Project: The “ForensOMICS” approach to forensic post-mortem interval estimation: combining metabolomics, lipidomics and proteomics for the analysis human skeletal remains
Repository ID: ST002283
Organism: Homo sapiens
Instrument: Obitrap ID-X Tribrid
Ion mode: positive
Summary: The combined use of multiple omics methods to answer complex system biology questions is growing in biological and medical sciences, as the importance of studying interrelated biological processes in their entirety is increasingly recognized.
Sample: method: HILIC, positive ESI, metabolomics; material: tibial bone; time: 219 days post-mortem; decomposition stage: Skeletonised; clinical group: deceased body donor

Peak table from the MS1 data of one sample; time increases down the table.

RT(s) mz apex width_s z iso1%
833 480.8488 6.8e4 42 - -
833 548.8357 2.9e4 21 - -
833 386.8631 6.1e4 43 - -
837 418.8183 4.6e4 33 - -
839 118.0858 2.2e5 25 - -
839 288.8603 3.0e4 25 - -
840 130.1585 2.3e5 3 - -
841 173.4617 3.0e4 4 - -
841 616.4560 2.9e4 12 - -
842 130.1585 1.9e5 3 - -
847 486.8055 3.2e4 32 - -
847 130.1585 1.9e5 8 - -
852 127.0578 9.4e4 100 - -
860 130.1585 2.1e5 5 - -
860 118.0858 1.9e5 8 - -
862 494.8102 7.7e4 5 - -
862 471.7944 5.2e4 6 - -
862 392.8146 3.6e4 5 - -
862 303.8826 6.7e4 9 - -
866 182.9844 1.3e5 2 - -
866 159.9686 6.3e4 3 - -
866 113.9632 5.4e4 2 - -
868 130.1585 1.8e5 9 - -
869 184.9848 1.1e5 10 - -
869 139.9873 7.7e4 2 - -
869 140.9952 3.8e4 10 - -
869 143.9584 3.7e4 10 - -
869 161.9690 3.3e4 10 - -
869 141.9828 2.9e4 2 - -
870 118.0857 1.7e5 3 - -
871 125.9897 3.7e4 5 - -
872 173.4597 4.7e4 3 - -
872 126.0585 3.3e4 10 - -
876 182.9845 1.4e5 4 - -
876 124.0865 1.3e5 3 - -
876 159.9686 7.6e4 6 - -
876 733.5153 4.8e4 2 - -
876 534.0503 3.2e4 3 - -
876 223.9876 3.2e4 5 - -
880 130.1585 2.0e5 9 - -
881 124.0865 8.5e4 5 - -
887 130.1585 2.1e5 8 - -
890 182.9845 1.5e5 3 - -
890 159.9686 8.2e4 4 - -
890 113.9632 7.8e4 6 - -
892 124.0865 1.3e5 6 - -
893 118.0858 2.1e5 22 - -
894 223.9876 3.8e4 8 - -
